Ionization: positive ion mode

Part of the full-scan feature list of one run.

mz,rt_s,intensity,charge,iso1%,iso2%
384.906,42,1.8e2,-,-,-
223.980,43,5.8e2,-,-,-
182.958,43,4.7e2,-,-,-
213.909,43,3.7e2,1,25,20
640.830,43,3.7e2,-,-,-
111.012,43,3.6e2,-,-,-
254.933,43,3.6e2,-,-,-
200.967,43,3.6e2,-,-,-
112.009,43,3.5e2,-,-,-
671.781,43,3.4e2,1,70,39
638.830,43,2.9e2,-,-,-
669.785,43,2.8e2,-,-,-
639.834,43,2.7e2,-,-,-
670.786,43,2.5e2,-,-,-
382.905,43,2.4e2,-,-,-
642.826,43,2.2e2,-,-,-
225.980,43,2.2e2,-,-,-
224.985,43,2.1e2,-,-,-
184.957,43,1.8e2,-,-,-
128.022,43,1.7e2,-,-,-
268.939,43,1.6e2,-,-,-
183.961,43,1.6e2,-,-,-
114.992,43,1.6e2,-,-,-
383.909,43,1.5e2,-,-,-
643.815,43,1.4e2,-,-,-
299.888,43,1.4e2,-,-,-
231.919,43,1.2e2,1,25,-
414.863,43,1.2e2,-,-,-
444.803,43,1.1e2,-,-,-
526.864,43,9.7e1,-,-,-
110.003,43,8.1e2,-,-,-
413.860,43,2.5e2,-,-,-
202.966,43,1.5e2,1,15,-
112.972,43,1.4e2,-,-,-
700.736,43,1.3e2,1,68,-
201.971,43,1.1e2,-,-,-
524.866,43,9.6e1,-,-,-
555.819,43,8.2e1,-,-,-
140.962,44,3.4e2,1,17,-
415.860,44,1.1e2,-,-,-
410.902,44,8.6e1,-,-,-
151.035,44,1.4e2,-,-,-
320.850,46,9.8e2,-,-,-
510.750,46,1.2e2,-,-,-
458.741,47,4.1e2,-,-,-
274.863,47,4.0e2,-,-,-
442.770,47,2.5e2,-,-,-
544.693,47,2.3e2,-,-,-
190.909,47,1.7e2,-,-,-
276.861,47,1.0e2,-,-,-
358.817,47,9.7e1,-,-,-
716.557,47,2.6e2,-,-,-
616.627,47,2.5e2,-,-,-
718.552,47,1.8e2,-,-,-
868.481,47,1.2e2,-,-,-
290.833,48,2.5e3,-,-,-
206.877,48,1.5e3,-,-,-
122.925,48,1.0e3,-,-,-
292.833,48,8.9e2,-,-,-
208.880,48,4.7e2,-,-,-
124.926,48,2.0e2,-,-,-
460.741,48,1.9e2,-,-,-
702.590,48,1.3e2,-,-,-
374.788,48,9.9e1,-,-,-
204.866,49,2.2e2,-,-,-
185.029,50,1.0e3,-,-,-
175.116,50,5.0e2,-,-,-
105.114,50,1.2e2,-,-,-
340.785,50,1.2e2,-,-,-
174.892,50,1.8e2,-,-,-
446.729,50,1.2e2,-,-,-
130.047,51,6.4e2,-,-,-
147.075,51,6.1e2,-,-,-
258.102,51,2.1e2,-,-,-
186.016,51,1.5e2,-,-,-
310.813,51,1.5e2,-,-,-
305.121,51,1.1e2,-,-,-
102.058,51,1.7e2,-,-,-
104.074,52,2.4e2,-,-,-
215.015,52,1.7e2,-,-,-
219.020,53,2.7e2,-,-,-
203.049,53,1.0e2,-,-,-
455.084,53,1.0e3,-,-,-
138.052,54,4.7e2,-,-,-
293.050,54,4.4e2,-,-,-
116.071,55,4.2e2,-,-,-
263.005,55,3.6e2,-,-,-
489.158,55,1.9e2,-,-,-
134.048,55,9.5e1,-,-,-
490.145,55,4.0e2,-,-,-
706.129,55,1.6e2,-,-,-
161.093,55,1.2e2,-,-,-
432.148,55,1.0e2,-,-,-
543.091,56,1.4e3,1,23,14
348.049,56,9.9e2,1,15,-
325.096,56,6.7e2,-,-,-
335.046,56,4.7e2,-,-,-
127.041,56,3.6e2,-,-,-
276.107,56,3.2e2,-,-,-
343.106,56,2.9e2,-,-,-
145.050,56,2.0e2,-,-,-
505.139,56,1.9e2,-,-,-
123.058,56,1.5e2,-,-,-
867.188,56,1.5e2,1,54,-
289.080,56,1.4e2,-,-,-
649.146,56,1.3e2,-,-,-
163.058,56,1.2e2,-,-,-
279.036,56,1.1e2,-,-,-
523.152,56,1.1e2,-,-,-
146.093,56,8.1e1,-,-,-
503.171,56,1.8e2,-,-,-
462.158,56,9.5e1,-,-,-
219.090,56,8.7e1,-,-,-
383.056,57,9.8e2,1,17,5
365.084,57,7.4e2,-,-,-
1065.212,57,2.4e2,1,43,26
707.157,57,1.9e2,1,29,-
1407.287,57,1.5e2,1,60,-
738.089,57,8.1e1,-,-,-
381.041,57,3.5e3,-,-,-
382.055,57,1.3e3,-,-,-
723.136,57,5.7e2,1,30,17
476.132,57,1.6e2,-,-,-
460.172,58,5.1e2,-,-,-
229.148,58,1.0e2,-,-,-
797.068,58,8.2e1,-,-,-
118.089,58,2.9e2,-,-,-
859.050,58,1.6e2,-,-,-
277.020,58,1.1e2,-,-,-
242.983,59,2.4e2,-,-,-
516.973,60,1.9e2,-,-,-
460.174,79,1.1e2,-,-,-
118.089,79,2.7e2,-,-,-
348.047,80,1.2e3,-,-,-
484.085,80,2.0e2,-,-,-
364.045,80,1.3e2,-,-,-
219.097,80,1.0e2,-,-,-
133.033,84,1.0e2,-,-,-
150.059,86,1.8e2,1,8,9
169.012,89,1.5e2,-,-,-
242.982,90,1.8e2,-,-,-
393.961,91,1.5e2,-,-,-
438.952,91,1.2e2,-,-,-
129.020,91,1.6e2,-,-,-
139.004,91,1.5e2,-,-,-
437.947,91,1.4e2,-,-,-
438.958,91,1.2e2,-,-,-
337.073,92,2.1e2,2,28,-
130.051,97,1.3e2,-,-,-
123.046,108,3.6e2,1,9,-
643.121,109,5.4e2,1,31,-
514.091,109,1.4e2,1,27,10
130.051,109,1.2e2,-,-,-
322.067,109,5.5e2,2,31,-
330.045,109,1.3e2,-,-,-
332.118,110,2.1e2,-,-,-
229.148,111,1.2e2,-,-,-
113.038,111,8.8e1,-,-,-
183.083,112,9.5e1,-,-,-
136.076,113,2.3e2,-,-,-
613.113,113,6.7e2,1,30,15
182.075,113,6.4e2,-,-,-
307.063,113,5.7e2,1,24,-
165.051,113,4.7e2,-,-,-
484.083,113,1.8e2,-,-,-
307.570,113,1.8e2,-,-,-
101.027,113,1.7e2,-,-,-
346.035,113,1.5e2,-,-,-
355.058,113,1.2e2,-,-,-
407.976,113,9.7e1,-,-,-
132.102,117,4.1e2,-,-,-
348.054,117,3.5e2,1,14,-
269.098,119,4.9e2,1,20,3
136.062,119,4.4e2,-,-,-
132.099,123,5.4e2,-,-,-
152.058,123,1.3e2,-,-,-
284.090,123,8.4e1,-,-,-
346.096,127,2.0e2,-,-,-
334.144,127,9.5e1,1,16,-
229.147,130,1.5e2,-,-,-
150.058,133,9.3e1,-,-,-
160.074,136,2.0e2,1,18,-
489.216,136,8.7e1,-,-,-
349.976,151,3.5e2,-,-,-
167.090,153,1.8e2,-,-,-
121.087,153,1.2e2,-,-,-
137.061,155,1.1e2,-,-,-
434.139,156,1.3e2,-,-,-
434.132,156,1.3e2,-,-,-
384.095,158,1.7e2,-,-,-
281.140,160,1.6e2,-,-,-
220.112,162,4.6e2,-,-,-
308.080,162,1.7e2,1,17,-
422.139,162,8.4e1,-,-,-
219.129,164,1.6e2,-,-,-
404.129,166,1.9e2,-,-,-
219.047,166,9.4e1,-,-,-
203.135,171,1.3e2,-,-,-
219.043,171,9.0e1,-,-,-
474.141,175,8.5e2,1,25,-
319.126,176,8.8e1,-,-,-
298.085,182,3.2e2,-,-,-
501.093,183,2.9e2,1,28,-
231.165,185,9.4e1,-,-,-
448.164,188,9.8e2,1,25,-
205.091,192,3.7e2,-,-,-
593.153,192,9.2e1,-,-,-
188.064,192,6.4e2,-,-,-
353.070,193,8.8e1,-,-,-
406.113,193,9.3e1,-,-,-
307.154,194,1.9e2,-,-,-
562.212,195,1.6e2,-,-,-
561.201,196,5.4e2,-,-,-
359.211,198,1.1e2,-,-,-
757.152,200,1.1e2,1,43,-
231.163,201,2.4e2,-,-,-
158.962,208,8.3e1,-,-,-
611.113,210,1.2e2,-,-,-
347.114,213,1.1e2,-,-,-
279.131,214,8.9e1,-,-,-
438.164,214,2.7e2,-,-,-
581.098,216,5.2e3,-,-,-
582.112,216,2.1e3,1,28,7
1161.188,216,1.6e2,1,67,-
580.100,217,1.3e2,-,-,-
613.096,217,9.5e1,-,-,-
579.088,217,8.9e1,-,-,-
438.165,218,2.3e2,-,-,-
436.151,218,1.3e2,-,-,-
177.053,219,1.6e2,-,-,-
467.093,220,8.8e1,-,-,-
436.148,221,9.3e1,-,-,-
401.140,222,1.2e2,-,-,-
408.156,226,2.6e2,1,18,-
595.122,227,3.2e2,1,27,17
265.147,227,8.9e1,-,-,-
583.115,228,7.0e2,-,-,-
1162.190,228,8.9e1,-,-,-
580.101,229,1.5e2,-,-,-
406.141,229,1.7e2,1,26,-
581.102,231,4.7e3,1,50,-
408.157,231,2.9e2,-,-,-
563.100,231,2.0e2,-,-,-
584.115,231,1.8e2,-,-,-
245.179,232,2.0e2,-,-,-
613.101,232,1.6e2,-,-,-
579.097,232,9.2e1,-,-,-
566.118,233,2.2e3,1,28,-
547.105,233,1.9e2,1,25,-
385.108,235,9.3e1,-,-,-
612.122,235,4.2e3,1,34,10
449.082,235,3.5e2,1,27,-
1221.206,235,2.2e2,1,57,-
665.029,235,1.7e2,-,-,-
633.095,235,8.7e1,-,-,-
610.107,236,2.6e2,-,-,-
664.022,236,1.8e2,-,-,-
643.106,236,1.5e2,1,36,-
609.098,236,1.3e2,-,-,-
757.155,238,1.4e2,-,-,-
422.130,239,9.4e1,-,-,-
595.123,240,3.6e2,-,-,-
337.040,241,1.8e2,-,-,-
652.767,242,1.3e2,-,-,-
653.260,242,9.0e1,-,-,-
565.106,244,4.8e3,-,-,-
566.117,244,1.8e3,1,30,-
245.179,244,2.1e2,-,-,-
727.149,245,1.8e2,1,39,-
341.064,245,2.9e2,-,-,-
729.987,245,2.7e2,1,70,-
1068.017,245,1.9e2,-,-,-
677.078,245,1.7e2,-,-,-
787.165,245,1.4e2,1,28,-
437.969,245,1.2e2,-,-,-
701.036,245,9.9e1,-,-,-
611.120,246,1.9e2,-,-,-
449.071,247,2.6e3,-,-,-
450.084,247,8.8e2,1,25,-
448.074,247,1.2e2,-,-,-
431.072,247,8.8e1,-,-,-
151.040,248,1.0e2,-,-,-
773.130,249,9.8e1,1,39,-
587.096,249,9.9e1,-,-,-
565.093,250,6.2e3,-,-,-
566.117,250,3.1e3,1,30,-
547.104,250,3.3e2,1,30,8
1183.103,250,9.8e1,-,-,-
596.123,253,1.1e2,-,-,-
610.223,255,1.2e2,-,-,-
649.040,257,2.0e2,1,28,-
596.127,257,4.8e3,1,35,9
648.030,257,2.1e2,-,-,-
1242.125,257,1.6e2,-,-,-
649.032,257,1.6e2,-,-,-
597.858,257,1.4e2,-,-,-
434.091,257,1.2e2,-,-,-
617.107,258,1.0e2,-,-,-
636.189,258,8.2e1,-,-,-
480.189,260,1.3e3,1,29,7
158.962,261,8.7e1,-,-,-
811.048,263,8.9e1,-,-,-
757.130,263,8.9e3,1,36,11
565.117,263,3.0e2,1,33,-
788.150,265,4.0e3,1,32,-
791.133,265,1.5e2,-,-,-
1573.254,265,1.2e2,1,96,-
626.136,265,4.2e3,1,34,-
482.206,265,8.4e2,1,30,9
463.092,265,2.2e2,1,27,-
1411.250,265,1.3e2,-,-,-
801.122,265,8.6e1,1,57,-
679.038,265,8.5e1,-,-,-
678.037,266,1.1e2,-,-,-
480.190,268,1.1e3,1,31,-
579.136,269,9.0e1,-,-,-
496.187,269,1.1e2,-,-,-
482.206,270,7.0e2,1,26,-
801.159,270,1.4e2,-,-,-
683.093,271,1.7e3,1,29,11
715.078,271,8.6e1,-,-,-
433.086,273,8.1e2,1,27,-
347.152,277,1.6e2,-,-,-
339.054,278,5.7e2,-,-,-
340.062,279,1.2e2,-,-,-
503.155,279,1.2e3,1,30,-
341.123,279,2.8e2,-,-,-
323.114,279,2.4e2,1,27,-
538.190,279,1.7e2,-,-,-
593.110,279,1.6e2,-,-,-
669.118,279,1.2e2,-,-,-
757.136,280,6.2e2,1,40,13
520.158,280,1.2e2,1,43,-
787.144,281,3.3e2,1,41,15
165.054,281,1.0e2,-,-,-
331.138,282,1.5e2,1,28,-
463.092,283,6.5e2,1,30,-
463.095,284,5.5e2,1,35,-
449.083,284,3.5e2,1,22,-
339.056,285,3.3e2,1,19,-
831.161,285,9.0e1,-,-,-
655.137,285,9.7e1,1,39,-
595.128,289,9.4e1,-,-,-
147.046,290,1.5e2,-,-,-
500.230,290,8.3e1,-,-,-
802.161,291,5.6e3,1,33,8
855.079,291,9.3e1,1,41,34
1601.290,291,8.6e1,-,-,-
741.142,292,5.4e3,1,39,11
493.098,292,1.2e3,1,30,6
331.062,292,1.1e3,-,-,-
332.069,292,2.9e2,-,-,-
772.150,293,7.2e3,1,32,8
1541.274,293,1.2e2,1,95,-
825.065,293,1.2e2,-,-,-
1595.205,293,8.2e1,-,-,-
825.075,293,1.3e2,-,-,-
793.128,293,1.0e2,-,-,-
347.060,294,1.8e2,1,22,-
385.108,294,1.7e2,-,-,-
655.139,295,6.8e2,1,32,9
347.063,295,2.0e2,1,20,-
509.093,295,1.3e2,-,-,-
463.095,296,8.1e1,-,-,-
515.120,297,3.8e2,-,-,-
207.061,297,1.3e2,-,-,-
595.129,297,9.0e1,-,-,-
567.133,297,1.1e2,-,-,-
355.100,298,1.3e2,1,24,-
495.104,298,9.4e1,-,-,-
671.137,299,2.7e2,1,35,-
347.059,299,2.0e2,-,-,-
510.206,301,8.3e1,-,-,-
639.143,302,1.5e3,1,31,11
569.272,302,8.3e1,2,56,-
589.153,304,1.4e2,1,38,-
509.096,305,1.4e2,-,-,-
577.115,306,7.0e2,1,30,9
578.114,306,2.3e2,-,-,-
625.130,307,3.4e2,1,38,-
317.015,307,1.1e2,-,-,-
741.145,307,9.1e2,1,41,12
787.146,308,1.3e2,-,-,-
801.161,309,3.3e2,1,45,17
771.151,310,9.5e2,1,38,13
799.108,311,1.0e2,-,-,-
209.151,313,8.6e1,-,-,-
353.067,314,7.7e2,1,20,-
859.121,316,1.2e3,1,42,-
493.085,318,4.3e3,-,-,-
494.095,318,1.9e3,-,-,-
985.177,318,1.3e3,1,46,17
495.109,318,5.9e2,1,20,-
1038.087,318,1.1e2,-,-,-
331.065,318,1.0e2,-,-,-
522.216,318,9.7e1,-,-,-
492.094,319,1.2e2,-,-,-
463.095,320,3.6e2,1,26,-
214.176,320,3.0e2,-,-,-
195.135,322,8.5e1,-,-,-
